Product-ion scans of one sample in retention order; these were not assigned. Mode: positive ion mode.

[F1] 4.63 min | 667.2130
(163.0236 | 0.143); (336.0026 | 0.143); (345.0158 | 0.056); (374.0540 | 0.035); (392.0654 | 1.000); (393.0679 | 0.094); (448.1278 | 0.998); (449.1304 | 0.107); (470.1081 | 0.028); (667.2130 | 0.088)

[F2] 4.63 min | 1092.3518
(278.9814 | 0.023); (334.9942 | 0.026); (336.0027 | 0.180); (345.0153 | 0.076); (350.0545 | 0.031); (374.0546 | 0.050); (390.0696 | 0.020); (392.0649 | 1.000); (393.0677 | 0.091); (419.0882 | 0.021); (448.1273 | 0.814); (449.1303 | 0.091)

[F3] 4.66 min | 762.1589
(392.0653 | 0.548); (419.1251 | 0.190); (447.1194 | 0.211); (448.1276 | 0.336); (513.0609 | 0.104); (521.0664 | 0.251); (537.0602 | 0.173); (539.0766 | 0.468); (565.0546 | 0.520); (674.1418 | 0.440); (675.1412 | 0.125); (698.1475 | 0.129); (716.1534 | 1.000); (717.1562 | 0.239)

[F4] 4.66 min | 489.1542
(180.1014 | 0.020); (278.9815 | 0.034); (334.9948 | 0.037); (336.0028 | 0.196); (345.0155 | 0.103); (350.0545 | 0.041); (374.0547 | 0.061); (391.0569 | 0.044); (392.0649 | 1.000); (393.0678 | 0.115); (419.0886 | 0.022); (448.1274 | 0.694); (449.1305 | 0.100)

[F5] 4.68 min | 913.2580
(336.0031 | 0.158); (345.0154 | 0.064); (374.0547 | 0.042); (392.0651 | 1.000); (393.0681 | 0.116); (447.1203 | 0.066); (448.1275 | 0.797); (449.1305 | 0.113); (521.0647 | 0.046); (539.0760 | 0.068); (674.1423 | 0.124); (698.1418 | 0.039); (716.1532 | 0.458); (717.1558 | 0.091)

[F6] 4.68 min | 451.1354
(177.0878 | 0.059); (207.0984 | 0.051); (336.0005 | 0.041); (337.0044 | 0.133); (338.0072 | 0.213); (339.0092 | 0.036); (346.0185 | 0.044); (347.0204 | 0.107); (352.0593 | 0.042); (376.0594 | 0.061); (393.0679 | 0.272); (394.0699 | 1.000); (395.0719 | 0.219); (451.1353 | 0.162)

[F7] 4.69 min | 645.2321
(278.9814 | 0.021); (334.9953 | 0.025); (336.0030 | 0.167); (345.0158 | 0.064); (350.0544 | 0.026); (374.0547 | 0.053); (392.0653 | 0.916); (393.0681 | 0.090); (448.1277 | 1.000); (449.1309 | 0.108)

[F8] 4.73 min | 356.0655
(212.9713 | 0.158); (226.9505 | 0.224); (230.9818 | 0.076); (235.9872 | 0.153); (240.9662 | 0.231); (253.9977 | 1.000); (255.0003 | 0.059); (258.9765 | 0.039); (272.0084 | 0.568); (273.0114 | 0.035); (281.9930 | 0.031); (295.0240 | 0.098); (328.0706 | 0.892); (329.0733 | 0.085)

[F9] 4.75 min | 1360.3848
(392.0650 | 0.604); (447.1198 | 0.094); (448.1273 | 0.449); (521.0650 | 0.144); (539.0757 | 0.235); (674.1422 | 0.488); (698.1415 | 0.153); (715.1545 | 0.106); (716.1528 | 1.000); (717.1581 | 0.308); (921.1344 | 0.155); (950.1744 | 0.123); (968.1833 | 0.137); (1163.2754 | 0.285)

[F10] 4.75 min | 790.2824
(278.9814 | 0.020); (286.0939 | 0.097); (334.9943 | 0.027); (336.0029 | 0.166); (342.0854 | 0.080); (342.1534 | 0.027); (345.0153 | 0.067); (350.0544 | 0.028); (374.0546 | 0.040); (392.0650 | 1.000); (393.0677 | 0.130); (419.0887 | 0.021); (448.1275 | 0.777); (449.1304 | 0.129)

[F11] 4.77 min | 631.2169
(278.9818 | 0.029); (334.9939 | 0.031); (336.0026 | 0.138); (336.0405 | 0.030); (345.0155 | 0.099); (360.0377 | 0.056); (378.0494 | 0.990); (379.0523 | 0.090); (392.0652 | 0.692); (393.0680 | 0.074); (434.1119 | 1.000); (435.1147 | 0.128); (448.1276 | 0.470); (449.1300 | 0.072)

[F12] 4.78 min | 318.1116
(229.0742 | 0.031); (236.0570 | 0.033); (254.0690 | 0.121); (272.0797 | 1.000); (273.0830 | 0.064); (277.0848 | 0.037); (283.0752 | 0.021); (290.0902 | 0.299); (295.0955 | 0.168); (301.0845 | 0.065); (313.1065 | 0.022)

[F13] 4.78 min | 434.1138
(278.9816 | 0.085); (334.9951 | 0.067); (336.0020 | 0.214); (336.0406 | 0.066); (337.0062 | 0.046); (345.0155 | 0.217); (346.0191 | 0.049); (350.0549 | 0.049); (360.0384 | 0.071); (378.0495 | 1.000); (379.0523 | 0.115); (392.0650 | 0.566); (393.0680 | 0.210); (434.1124 | 0.627)

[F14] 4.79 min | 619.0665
(298.0614 | 0.094); (299.0690 | 0.105); (315.0642 | 0.195); (316.0696 | 0.040); (453.0035 | 0.037); (509.0178 | 0.279); (510.0217 | 0.051); (544.9943 | 0.061); (548.0778 | 0.058); (565.0798 | 0.221); (566.0866 | 0.172); (601.0567 | 1.000); (602.0596 | 0.180); (619.0662 | 0.620)

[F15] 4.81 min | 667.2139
(163.0235 | 0.143); (336.0028 | 0.147); (345.0154 | 0.054); (374.0531 | 0.034); (392.0652 | 0.986); (393.0677 | 0.114); (419.0875 | 0.021); (448.1277 | 1.000); (449.1306 | 0.137); (470.1084 | 0.024); (667.2140 | 0.121)

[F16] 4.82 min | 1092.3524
(334.9943 | 0.022); (336.0026 | 0.145); (345.0153 | 0.064); (350.0544 | 0.025); (374.0546 | 0.042); (392.0648 | 0.864); (393.0676 | 0.081); (448.1271 | 1.000); (449.1301 | 0.114)

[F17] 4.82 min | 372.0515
(287.0694 | 0.035); (299.0688 | 0.032); (315.0641 | 0.411); (316.0688 | 0.191); (317.0713 | 0.066); (325.0431 | 0.020); (331.0354 | 0.028); (332.0440 | 0.038); (353.0380 | 1.000); (354.0411 | 0.340); (355.0437 | 0.026); (372.0522 | 0.203)

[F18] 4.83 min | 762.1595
(336.0030 | 0.096); (392.0652 | 0.610); (393.0679 | 0.185); (419.1265 | 0.155); (447.1206 | 0.159); (448.1275 | 0.396); (449.1306 | 0.194); (521.0652 | 0.195); (537.0606 | 0.114); (539.0757 | 0.233); (565.0543 | 0.429); (674.1425 | 0.333); (716.1534 | 1.000); (717.1550 | 0.228)

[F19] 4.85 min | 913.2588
(336.0030 | 0.162); (345.0156 | 0.061); (374.0549 | 0.043); (392.0651 | 1.000); (393.0681 | 0.096); (447.1205 | 0.074); (448.1275 | 0.835); (449.1306 | 0.099); (521.0648 | 0.043); (539.0760 | 0.063); (674.1425 | 0.115); (698.1424 | 0.038); (716.1534 | 0.435); (717.1562 | 0.073)

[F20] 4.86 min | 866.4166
(245.0464 | 0.077); (292.0749 | 0.077); (300.0645 | 0.118); (313.0597 | 0.063); (336.0030 | 0.114); (349.1447 | 0.055); (354.1111 | 0.168); (392.0652 | 1.000); (393.0681 | 0.110); (448.1276 | 0.808); (449.1307 | 0.108); (472.2100 | 0.051); (497.1693 | 0.086); (498.1765 | 0.094)

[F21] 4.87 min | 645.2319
(334.9945 | 0.022); (336.0028 | 0.154); (345.0154 | 0.061); (350.0544 | 0.026); (374.0547 | 0.048); (392.0652 | 1.000); (393.0679 | 0.099); (419.0887 | 0.021); (448.1276 | 0.876); (449.1309 | 0.097)

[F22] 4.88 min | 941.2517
(334.9947 | 0.021); (336.0027 | 0.143); (345.0153 | 0.055); (350.0545 | 0.023); (374.0547 | 0.041); (392.0649 | 0.894); (393.0678 | 0.107); (448.1273 | 1.000); (449.1303 | 0.144)

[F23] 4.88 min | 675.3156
(336.0029 | 0.131); (345.0154 | 0.052); (374.0547 | 0.040); (391.0580 | 0.025); (392.0652 | 1.000); (393.0681 | 0.115); (448.1277 | 0.933); (449.1307 | 0.138); (489.1543 | 0.023)

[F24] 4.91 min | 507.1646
(278.9819 | 0.033); (334.9948 | 0.030); (336.0030 | 0.188); (345.0158 | 0.084); (350.0546 | 0.038); (374.0546 | 0.055); (391.0567 | 0.041); (392.0652 | 1.000); (393.0679 | 0.106); (448.1277 | 0.839); (449.1305 | 0.110); (489.1549 | 0.022)

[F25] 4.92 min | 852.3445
(185.1321 | 0.218); (186.1399 | 0.427); (187.1473 | 0.120); (307.0127 | 0.281); (335.0077 | 0.178); (391.0699 | 0.502); (392.0679 | 0.563); (393.0701 | 0.100); (437.1634 | 0.315); (448.1280 | 0.317); (449.1304 | 0.097); (577.2103 | 1.000); (578.2139 | 0.235); (637.2300 | 0.134)

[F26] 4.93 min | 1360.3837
(392.0651 | 0.565); (447.1200 | 0.103); (448.1275 | 0.380); (521.0646 | 0.166); (539.0760 | 0.260); (674.1423 | 0.420); (698.1422 | 0.122); (715.1538 | 0.109); (716.1531 | 1.000); (717.1583 | 0.283); (921.1348 | 0.145); (950.1780 | 0.110); (968.1860 | 0.146); (1163.2760 | 0.325)

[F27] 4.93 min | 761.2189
(336.0029 | 0.166); (345.0156 | 0.061); (350.0555 | 0.028); (374.0550 | 0.039); (392.0652 | 1.000); (393.0683 | 0.142); (447.1206 | 0.032); (448.1276 | 0.660); (449.1306 | 0.126); (521.0655 | 0.040); (539.0754 | 0.050); (565.0542 | 0.070); (674.1427 | 0.074); (716.1532 | 0.171)

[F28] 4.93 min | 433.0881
(278.9819 | 0.043); (336.0032 | 0.149); (343.0559 | 0.034); (345.0155 | 0.104); (350.0549 | 0.035); (378.0496 | 0.235); (384.0591 | 0.280); (385.0656 | 0.122); (392.0652 | 0.520); (393.0684 | 0.062); (401.0619 | 0.337); (402.0694 | 0.818); (403.0748 | 0.183); (433.0879 | 1.000)

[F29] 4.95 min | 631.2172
(177.0880 | 0.076); (207.0982 | 0.070); (334.9948 | 0.038); (336.0027 | 0.142); (345.0153 | 0.102); (360.0394 | 0.050); (378.0496 | 0.907); (379.0522 | 0.089); (392.0652 | 0.627); (393.0682 | 0.063); (434.1121 | 1.000); (435.1158 | 0.112); (448.1279 | 0.479); (449.1302 | 0.079)

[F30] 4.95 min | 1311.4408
(163.0234 | 0.089); (336.0025 | 0.100); (345.0151 | 0.038); (374.0547 | 0.028); (390.0697 | 0.025); (392.0648 | 0.922); (393.0677 | 0.088); (446.1320 | 0.024); (448.1272 | 1.000); (449.1302 | 0.110); (470.1089 | 0.023); (667.2131 | 0.453); (668.2161 | 0.068)

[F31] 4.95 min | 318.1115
(229.0738 | 0.025); (235.0748 | 0.084); (236.0576 | 0.039); (254.0689 | 0.120); (263.0697 | 0.078); (272.0799 | 1.000); (273.0832 | 0.062); (277.0850 | 0.056); (278.0507 | 0.030); (290.0904 | 0.272); (291.0644 | 0.634); (295.0955 | 0.232); (301.0845 | 0.032); (318.1143 | 0.031)

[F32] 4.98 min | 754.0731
(263.0696 | 0.338); (291.0644 | 0.165); (305.0798 | 0.255); (315.0643 | 0.110); (374.9936 | 0.199); (392.0654 | 0.139); (393.0054 | 0.142); (394.0122 | 0.103); (405.0033 | 0.104); (417.9758 | 0.150); (448.1278 | 0.101); (675.0327 | 0.111); (736.0654 | 0.197); (754.0775 | 1.000)

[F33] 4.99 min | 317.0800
(102.0911 | 0.008); (200.1064 | 0.008); (203.0684 | 0.010); (229.0736 | 0.006); (236.0574 | 0.008); (254.0689 | 0.022); (272.0798 | 0.193); (277.0845 | 0.011); (290.0903 | 0.058); (295.0955 | 0.044); (298.1792 | 0.008); (299.0689 | 0.007); (300.0767 | 0.007); (317.0797 | 1.000)

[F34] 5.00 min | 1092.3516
(278.9812 | 0.025); (334.9940 | 0.029); (336.0024 | 0.189); (345.0149 | 0.079); (350.0541 | 0.032); (374.0543 | 0.051); (390.0694 | 0.020); (392.0644 | 1.000); (393.0672 | 0.101); (419.0880 | 0.021); (448.1267 | 0.923); (449.1297 | 0.109)

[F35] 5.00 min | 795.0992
(263.0697 | 0.223); (291.0644 | 0.132); (305.0799 | 0.210); (336.0031 | 0.118); (374.9936 | 0.115); (392.0653 | 0.822); (393.0677 | 0.135); (417.9758 | 0.104); (448.1277 | 0.879); (449.1305 | 0.198); (736.0625 | 0.105); (754.0731 | 1.000); (755.0763 | 0.300); (795.0995 | 0.101)

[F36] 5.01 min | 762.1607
(336.0034 | 0.101); (392.0653 | 0.595); (393.0678 | 0.172); (419.1265 | 0.152); (447.1198 | 0.173); (448.1279 | 0.464); (449.1310 | 0.192); (521.0652 | 0.166); (537.0619 | 0.110); (539.0764 | 0.260); (565.0550 | 0.390); (674.1426 | 0.323); (716.1539 | 1.000); (717.1567 | 0.256)

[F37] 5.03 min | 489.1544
(180.1013 | 0.022); (278.9815 | 0.034); (334.9945 | 0.034); (336.0028 | 0.204); (345.0154 | 0.104); (350.0544 | 0.042); (374.0546 | 0.059); (391.0569 | 0.038); (392.0649 | 1.000); (393.0678 | 0.104); (419.0887 | 0.021); (448.1274 | 0.742); (449.1304 | 0.100)

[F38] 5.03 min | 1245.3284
(305.0797 | 0.082); (336.0027 | 0.119); (392.0649 | 0.822); (393.0676 | 0.085); (448.1273 | 0.821); (449.1308 | 0.107); (499.0328 | 0.092); (527.0278 | 0.155); (540.0724 | 0.080); (583.0898 | 0.145); (600.0959 | 0.078); (601.1005 | 1.000); (602.1037 | 0.179); (1048.2219 | 0.086)

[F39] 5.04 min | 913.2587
(336.0031 | 0.153); (345.0155 | 0.058); (374.0546 | 0.046); (392.0651 | 1.000); (393.0679 | 0.099); (447.1206 | 0.086); (448.1275 | 0.957); (449.1307 | 0.123); (521.0650 | 0.051); (539.0760 | 0.066); (674.1425 | 0.120); (698.1428 | 0.041); (716.1533 | 0.569); (717.1561 | 0.103)

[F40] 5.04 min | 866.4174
(229.1429 | 0.095); (245.0464 | 0.103); (300.0647 | 0.103); (301.0720 | 0.045); (313.0597 | 0.067); (336.0031 | 0.119); (392.0653 | 1.000); (393.0681 | 0.117); (423.1324 | 0.076); (424.1397 | 0.067); (448.1278 | 0.843); (449.1309 | 0.129); (497.1700 | 0.173); (498.1770 | 0.228)

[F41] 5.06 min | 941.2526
(334.9944 | 0.024); (336.0028 | 0.168); (345.0154 | 0.059); (350.0547 | 0.025); (374.0548 | 0.045); (392.0650 | 1.000); (393.0678 | 0.109); (419.0884 | 0.020); (448.1274 | 0.977); (449.1305 | 0.127)

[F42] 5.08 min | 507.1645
(278.9816 | 0.024); (334.9951 | 0.031); (336.0027 | 0.189); (345.0154 | 0.092); (350.0544 | 0.030); (374.0547 | 0.054); (391.0570 | 0.029); (392.0651 | 1.000); (393.0681 | 0.105); (448.1276 | 0.670); (449.1311 | 0.082)

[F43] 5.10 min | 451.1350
(280.9861 | 0.032); (336.0006 | 0.036); (337.0044 | 0.126); (338.0070 | 0.205); (339.0092 | 0.033); (346.0184 | 0.043); (347.0200 | 0.103); (352.0590 | 0.043); (376.0593 | 0.059); (392.0641 | 0.026); (393.0677 | 0.258); (394.0695 | 1.000); (395.0718 | 0.192); (451.1349 | 0.150)

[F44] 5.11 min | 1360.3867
(392.0649 | 0.537); (447.1201 | 0.102); (448.1272 | 0.378); (521.0648 | 0.151); (539.0757 | 0.258); (674.1421 | 0.412); (698.1421 | 0.135); (715.1531 | 0.102); (716.1528 | 1.000); (717.1578 | 0.328); (921.1348 | 0.141); (950.1738 | 0.103); (968.1836 | 0.155); (1163.2755 | 0.298)

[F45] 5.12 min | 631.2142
(334.9946 | 0.035); (336.0035 | 0.122); (345.0159 | 0.095); (360.0382 | 0.042); (374.0555 | 0.028); (378.0496 | 0.871); (379.0521 | 0.080); (392.0654 | 0.633); (393.0699 | 0.062); (416.1258 | 0.052); (434.1120 | 1.000); (435.1149 | 0.115); (448.1277 | 0.466); (449.1313 | 0.054)

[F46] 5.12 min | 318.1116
(211.0636 | 0.021); (229.0741 | 0.029); (236.0575 | 0.036); (254.0690 | 0.127); (272.0799 | 1.000); (273.0833 | 0.062); (277.0849 | 0.044); (290.0903 | 0.300); (295.0956 | 0.212); (313.1060 | 0.027); (318.1129 | 0.028)

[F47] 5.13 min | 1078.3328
(278.9814 | 0.029); (334.9946 | 0.033); (336.0030 | 0.178); (345.0154 | 0.100); (350.0546 | 0.029); (374.0545 | 0.051); (378.0494 | 0.458); (379.0522 | 0.044); (392.0650 | 1.000); (393.0678 | 0.122); (434.1119 | 0.600); (435.1147 | 0.074); (448.1275 | 0.979); (449.1305 | 0.147)

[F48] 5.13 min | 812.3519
(307.0128 | 0.114); (336.0046 | 0.156); (391.0702 | 0.243); (392.0657 | 1.000); (393.0687 | 0.267); (400.1321 | 0.097); (445.1894 | 0.216); (448.1281 | 0.905); (449.1307 | 0.251); (475.1990 | 0.110); (597.2365 | 0.197); (614.2318 | 0.083); (615.2466 | 0.925); (616.2509 | 0.229)

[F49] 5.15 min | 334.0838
(158.9735 | 0.096); (176.9841 | 0.049); (213.9791 | 0.056); (252.0300 | 0.072); (265.9979 | 0.060); (270.0416 | 0.693); (288.0520 | 0.704); (289.0550 | 0.049); (292.9872 | 0.091); (293.0573 | 1.000); (293.9924 | 0.170); (294.0603 | 0.088); (311.0679 | 0.193); (334.0822 | 0.371)

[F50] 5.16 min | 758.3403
(149.0958 | 0.055); (317.0826 | 0.192); (328.1110 | 0.095); (336.0031 | 0.152); (345.0158 | 0.047); (346.1213 | 0.201); (392.0653 | 1.000); (393.0681 | 0.121); (447.1331 | 0.054); (448.1279 | 0.791); (449.1306 | 0.122); (525.2161 | 0.065); (543.2266 | 0.539); (544.2299 | 0.109)

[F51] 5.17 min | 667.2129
(163.0236 | 0.136); (229.1430 | 0.049); (244.9977 | 0.051); (245.0465 | 0.052); (301.0591 | 0.053); (336.0031 | 0.124); (345.0154 | 0.045); (374.0547 | 0.033); (392.0654 | 0.917); (393.0685 | 0.088); (448.1279 | 1.000); (449.1311 | 0.119); (498.1779 | 0.051); (667.2132 | 0.120)

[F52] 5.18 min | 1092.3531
(278.9815 | 0.021); (334.9945 | 0.023); (336.0028 | 0.162); (345.0154 | 0.067); (350.0545 | 0.026); (374.0547 | 0.046); (392.0650 | 0.897); (393.0677 | 0.076); (448.1273 | 1.000); (449.1304 | 0.092)

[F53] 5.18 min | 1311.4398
(163.0235 | 0.083); (336.0028 | 0.097); (345.0154 | 0.033); (374.0550 | 0.025); (390.0699 | 0.024); (392.0651 | 0.892); (393.0678 | 0.093); (446.1322 | 0.025); (448.1275 | 1.000); (449.1306 | 0.119); (667.2136 | 0.492); (668.2165 | 0.088)

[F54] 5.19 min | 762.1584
(392.0651 | 0.513); (393.0686 | 0.223); (419.1265 | 0.138); (447.1199 | 0.163); (448.1276 | 0.400); (449.1306 | 0.238); (521.0645 | 0.166); (537.0607 | 0.103); (539.0759 | 0.230); (565.0546 | 0.406); (674.1430 | 0.323); (698.1434 | 0.096); (716.1534 | 1.000); (717.1564 | 0.241)

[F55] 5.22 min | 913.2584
(336.0029 | 0.159); (345.0154 | 0.067); (374.0547 | 0.048); (392.0649 | 1.000); (393.0678 | 0.112); (447.1205 | 0.073); (448.1273 | 0.889); (449.1303 | 0.103); (521.0645 | 0.054); (539.0759 | 0.071); (674.1421 | 0.133); (698.1425 | 0.038); (716.1531 | 0.542); (717.1558 | 0.102)

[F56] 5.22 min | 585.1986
(165.0542 | 0.208); (166.0576 | 0.066); (179.0697 | 0.072); (207.0648 | 0.103); (307.0128 | 0.664); (308.0158 | 0.052); (334.0741 | 0.059); (335.0075 | 0.368); (363.0749 | 0.149); (391.0699 | 1.000); (392.0728 | 0.121); (409.0803 | 0.092); (432.0964 | 0.201); (585.1990 | 0.396)

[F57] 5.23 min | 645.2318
(334.9951 | 0.021); (336.0027 | 0.151); (345.0153 | 0.063); (350.0546 | 0.027); (374.0548 | 0.044); (392.0650 | 0.918); (393.0680 | 0.070); (448.1274 | 1.000); (449.1303 | 0.104)

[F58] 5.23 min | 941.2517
(278.9814 | 0.020); (334.9948 | 0.021); (336.0028 | 0.166); (345.0154 | 0.065); (350.0543 | 0.028); (374.0548 | 0.046); (392.0649 | 1.000); (393.0678 | 0.108); (448.1273 | 0.997); (449.1303 | 0.132)

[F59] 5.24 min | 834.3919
(259.0619 | 0.053); (310.0870 | 0.048); (314.0812 | 0.049); (336.0030 | 0.131); (345.0155 | 0.049); (348.1368 | 0.093); (349.1442 | 0.114); (367.1547 | 0.059); (392.0651 | 1.000); (393.0681 | 0.135); (422.1736 | 0.107); (448.1275 | 0.872); (449.1308 | 0.146); (619.2772 | 0.080)

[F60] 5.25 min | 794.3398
(307.0127 | 0.336); (335.0075 | 0.199); (336.0034 | 0.155); (345.0153 | 0.048); (363.0741 | 0.087); (391.0699 | 0.672); (392.0658 | 1.000); (393.0683 | 0.125); (409.0802 | 0.056); (432.0962 | 0.127); (448.1276 | 0.943); (449.1307 | 0.148); (579.2259 | 0.146); (597.2370 | 0.114)

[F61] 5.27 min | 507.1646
(278.9817 | 0.022); (334.9957 | 0.027); (336.0030 | 0.174); (345.0157 | 0.078); (350.0554 | 0.028); (374.0548 | 0.043); (391.0567 | 0.031); (392.0652 | 1.000); (393.0682 | 0.101); (419.0898 | 0.021); (448.1277 | 0.815); (449.1307 | 0.104)

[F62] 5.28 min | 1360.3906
(392.0648 | 0.508); (447.1197 | 0.096); (448.1271 | 0.385); (521.0647 | 0.156); (539.0754 | 0.248); (674.1419 | 0.403); (698.1419 | 0.127); (715.1528 | 0.102); (716.1526 | 1.000); (717.1578 | 0.323); (921.1340 | 0.125); (950.1733 | 0.102); (968.1832 | 0.143); (1163.2750 | 0.296)

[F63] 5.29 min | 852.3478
(326.0670 | 0.023); (336.0029 | 0.122); (345.0156 | 0.046); (374.0551 | 0.030); (390.0694 | 0.022); (391.0663 | 0.023); (392.0652 | 0.921); (393.0679 | 0.125); (448.1277 | 1.000); (449.1306 | 0.158); (489.1555 | 0.021); (655.2438 | 0.039)

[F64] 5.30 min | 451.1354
(280.9864 | 0.033); (336.0009 | 0.039); (337.0044 | 0.134); (338.0071 | 0.212); (339.0093 | 0.038); (346.0186 | 0.047); (347.0201 | 0.105); (351.0557 | 0.026); (352.0592 | 0.045); (376.0596 | 0.058); (393.0679 | 0.261); (394.0697 | 1.000); (395.0718 | 0.204); (451.1350 | 0.157)

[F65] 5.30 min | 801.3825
(281.0572 | 0.120); (296.0934 | 0.128); (312.0756 | 0.109); (336.0031 | 0.141); (346.1088 | 0.148); (389.1635 | 0.377); (392.0652 | 1.000); (393.0681 | 0.115); (407.1735 | 0.724); (448.1271 | 0.808); (449.1274 | 0.120); (475.1870 | 0.105); (586.2682 | 0.214); (604.2790 | 0.451)

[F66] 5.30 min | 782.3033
(307.0128 | 0.475); (335.0077 | 0.277); (336.0041 | 0.140); (363.0746 | 0.147); (388.0955 | 0.111); (391.0701 | 1.000); (392.0662 | 0.953); (393.0682 | 0.116); (409.0803 | 0.095); (432.0966 | 0.126); (448.1278 | 0.709); (449.1306 | 0.105); (585.2002 | 0.850); (586.2032 | 0.169)

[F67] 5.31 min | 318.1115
(123.0437 | 0.030); (211.0634 | 0.020); (229.0741 | 0.028); (236.0573 | 0.035); (254.0689 | 0.124); (272.0798 | 1.000); (273.0832 | 0.065); (277.0849 | 0.050); (290.0903 | 0.291); (295.0956 | 0.240); (313.1062 | 0.025); (318.1133 | 0.028)

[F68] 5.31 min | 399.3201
(62.0607 | 0.428); (99.0801 | 0.043); (196.1328 | 0.121); (214.1432 | 0.082); (238.1792 | 0.046); (275.1999 | 0.039); (293.2104 | 0.182); (294.2060 | 0.104); (318.2419 | 0.157); (336.2523 | 1.000); (337.2579 | 0.126); (354.2629 | 0.051); (359.0305 | 0.075); (359.0685 | 0.054)

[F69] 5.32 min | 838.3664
(336.0031 | 0.107); (341.2100 | 0.051); (345.0151 | 0.036); (359.2213 | 0.046); (374.0547 | 0.036); (390.0686 | 0.031); (392.0654 | 0.878); (393.0683 | 0.118); (406.0944 | 0.035); (446.1298 | 0.024); (448.1279 | 1.000); (449.1310 | 0.172); (568.1973 | 0.028); (641.2654 | 0.057)

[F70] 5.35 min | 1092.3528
(278.9813 | 0.021); (334.9946 | 0.024); (336.0027 | 0.161); (345.0153 | 0.066); (350.0544 | 0.029); (374.0546 | 0.046); (390.0696 | 0.020); (392.0648 | 0.899); (393.0677 | 0.074); (448.1273 | 1.000); (449.1302 | 0.099)

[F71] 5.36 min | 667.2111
(163.0236 | 0.146); (307.0133 | 0.030); (335.0017 | 0.028); (336.0030 | 0.137); (345.0156 | 0.049); (374.0557 | 0.039); (391.0699 | 0.068); (392.0655 | 0.992); (393.0677 | 0.098); (448.1279 | 1.000); (449.1305 | 0.133); (470.1089 | 0.025); (593.2413 | 0.045); (667.2132 | 0.116)

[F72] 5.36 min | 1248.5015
(281.0572 | 0.251); (312.0756 | 0.250); (367.0941 | 0.201); (389.1635 | 0.330); (392.0653 | 0.707); (393.1465 | 0.187); (407.1739 | 0.804); (448.1275 | 0.882); (449.1270 | 0.142); (461.1727 | 0.143); (504.1905 | 0.193); (586.2680 | 0.321); (604.2791 | 1.000); (605.2825 | 0.193)

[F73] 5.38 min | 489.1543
(180.1014 | 0.022); (278.9817 | 0.037); (280.0495 | 0.021); (293.9925 | 0.021); (334.9947 | 0.036); (336.0029 | 0.217); (345.0155 | 0.101); (350.0545 | 0.044); (374.0548 | 0.066); (391.0568 | 0.034); (392.0651 | 1.000); (393.0679 | 0.096); (448.1275 | 0.792); (449.1306 | 0.103)

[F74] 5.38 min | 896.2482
(334.9958 | 0.022); (336.0029 | 0.135); (345.0157 | 0.049); (350.0539 | 0.026); (374.0548 | 0.038); (390.0701 | 0.027); (392.0654 | 0.912); (393.0685 | 0.134); (446.1336 | 0.031); (447.1212 | 0.057); (448.1278 | 1.000); (449.1310 | 0.162); (700.1563 | 0.042); (701.1594 | 0.026)

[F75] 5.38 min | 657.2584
(307.0129 | 0.696); (335.0078 | 0.386); (336.0058 | 0.094); (363.0749 | 0.173); (391.0702 | 0.991); (392.0684 | 0.662); (409.0814 | 0.088); (432.0965 | 0.183); (448.1279 | 0.538); (457.1898 | 0.075); (516.1669 | 0.104); (597.2368 | 1.000); (598.2402 | 0.213); (657.2543 | 0.137)

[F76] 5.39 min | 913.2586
(336.0031 | 0.149); (345.0156 | 0.057); (374.0549 | 0.039); (392.0653 | 0.902); (393.0681 | 0.105); (447.1208 | 0.075); (448.1277 | 1.000); (449.1310 | 0.139); (521.0646 | 0.046); (539.0761 | 0.066); (674.1423 | 0.120); (698.1429 | 0.034); (716.1537 | 0.585); (717.1563 | 0.128)

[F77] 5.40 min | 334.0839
(158.9735 | 0.091); (176.9841 | 0.050); (213.9791 | 0.064); (252.0302 | 0.069); (265.9981 | 0.071); (270.0417 | 0.642); (288.0522 | 0.646); (289.0547 | 0.050); (292.9866 | 0.111); (293.0575 | 1.000); (293.9925 | 0.214); (294.0602 | 0.083); (311.0681 | 0.191); (334.0836 | 0.315)

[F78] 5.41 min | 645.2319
(278.9817 | 0.022); (334.9947 | 0.020); (336.0029 | 0.160); (345.0157 | 0.063); (350.0546 | 0.029); (374.0549 | 0.047); (392.0653 | 0.932); (393.0681 | 0.091); (448.1278 | 1.000); (449.1305 | 0.122)

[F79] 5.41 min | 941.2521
(334.9947 | 0.022); (336.0029 | 0.160); (345.0154 | 0.063); (350.0544 | 0.025); (374.0548 | 0.045); (392.0651 | 0.963); (393.0679 | 0.109); (448.1275 | 1.000); (449.1306 | 0.138)

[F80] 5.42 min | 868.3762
(254.9816 | 0.050); (336.0030 | 0.133); (345.0156 | 0.049); (374.0551 | 0.035); (390.0654 | 0.063); (392.0653 | 1.000); (393.0682 | 0.174); (405.0853 | 0.054); (406.0932 | 0.081); (448.1278 | 0.967); (449.1309 | 0.204); (517.2106 | 0.037); (611.2508 | 0.045); (671.2734 | 0.097)

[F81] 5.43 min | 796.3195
(336.0028 | 0.115); (345.0156 | 0.046); (374.0548 | 0.037); (392.0651 | 0.837); (393.0680 | 0.087); (448.1276 | 1.000); (449.1305 | 0.122)

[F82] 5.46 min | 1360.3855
(392.0649 | 0.503); (447.1198 | 0.100); (448.1272 | 0.377); (521.0648 | 0.155); (539.0756 | 0.241); (674.1420 | 0.399); (698.1419 | 0.122); (715.1534 | 0.104); (716.1528 | 1.000); (717.1579 | 0.335); (921.1348 | 0.126); (950.1729 | 0.102); (968.1831 | 0.152); (1163.2751 | 0.294)

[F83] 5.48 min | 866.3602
(186.1399 | 0.035); (336.0029 | 0.100); (345.0156 | 0.035); (374.0552 | 0.030); (390.0694 | 0.073); (391.0705 | 0.039); (392.0652 | 0.843); (393.0680 | 0.091); (446.1323 | 0.064); (448.1277 | 1.000); (449.1305 | 0.133); (577.2104 | 0.050); (609.2344 | 0.033); (669.2591 | 0.065)

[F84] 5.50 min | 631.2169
(177.0878 | 0.149); (207.0984 | 0.129); (208.1015 | 0.063); (283.1506 | 0.053); (336.0034 | 0.119); (345.0158 | 0.087); (378.0496 | 0.767); (379.0522 | 0.073); (392.0653 | 0.538); (393.0677 | 0.064); (434.1119 | 1.000); (435.1153 | 0.124); (448.1277 | 0.475); (449.1307 | 0.065)

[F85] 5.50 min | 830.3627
(313.0600 | 0.040); (336.0031 | 0.128); (345.0160 | 0.043); (345.1129 | 0.063); (362.1154 | 0.033); (363.1237 | 0.142); (374.0548 | 0.038); (392.0652 | 1.000); (393.0680 | 0.158); (404.1502 | 0.035); (436.1539 | 0.060); (448.1277 | 0.919); (449.1303 | 0.180); (633.2566 | 0.031)

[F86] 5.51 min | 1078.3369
(334.9942 | 0.034); (336.0029 | 0.174); (345.0153 | 0.100); (350.0546 | 0.032); (360.0388 | 0.029); (374.0550 | 0.043); (378.0494 | 0.500); (379.0522 | 0.041); (392.0650 | 0.989); (393.0678 | 0.099); (434.1118 | 0.644); (435.1147 | 0.064); (448.1274 | 1.000); (449.1304 | 0.112)

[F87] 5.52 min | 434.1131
(278.9816 | 0.089); (293.9924 | 0.060); (334.9946 | 0.070); (336.0030 | 0.299); (337.0060 | 0.080); (345.0156 | 0.218); (346.0190 | 0.061); (350.0547 | 0.064); (374.0545 | 0.058); (378.0494 | 0.542); (379.0524 | 0.064); (392.0649 | 1.000); (393.0680 | 0.392); (434.1118 | 0.384)

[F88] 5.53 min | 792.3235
(307.0128 | 0.152); (335.0073 | 0.093); (336.0032 | 0.134); (345.0158 | 0.047); (390.0702 | 0.051); (391.0702 | 0.253); (392.0661 | 1.000); (393.0687 | 0.114); (446.1325 | 0.051); (448.1277 | 0.935); (449.1306 | 0.137); (595.2208 | 0.212); (596.2241 | 0.044); (613.2308 | 0.055)

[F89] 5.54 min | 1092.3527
(334.9943 | 0.021); (336.0027 | 0.143); (345.0152 | 0.059); (350.0542 | 0.025); (374.0545 | 0.042); (392.0647 | 0.836); (393.0676 | 0.070); (448.1271 | 1.000); (449.1301 | 0.104)

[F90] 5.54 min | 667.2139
(163.0235 | 0.129); (336.0032 | 0.125); (345.0156 | 0.041); (374.0552 | 0.026); (391.0697 | 0.026); (392.0652 | 0.897); (393.0682 | 0.098); (448.1276 | 1.000); (449.1309 | 0.113); (667.2133 | 0.112)

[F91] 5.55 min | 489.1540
(278.9815 | 0.037); (334.9946 | 0.034); (336.0027 | 0.204); (345.0153 | 0.095); (350.0544 | 0.041); (374.0547 | 0.058); (391.0568 | 0.023); (392.0648 | 1.000); (393.0677 | 0.108); (419.0885 | 0.021); (448.1273 | 0.789); (449.1304 | 0.104)

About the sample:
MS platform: Q Exactive
Preparation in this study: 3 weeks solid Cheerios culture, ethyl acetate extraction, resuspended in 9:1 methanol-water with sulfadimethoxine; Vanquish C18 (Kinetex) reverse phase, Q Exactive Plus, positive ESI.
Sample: run type: standard; extract: ethyl acetate; method: C18 reverse phase, positive ESI, Q Exactive; material: altertoxin II
Project: Chemical and Genetic Fungal Diversity
Tags: LCMS, ALTERNARIA
Accession: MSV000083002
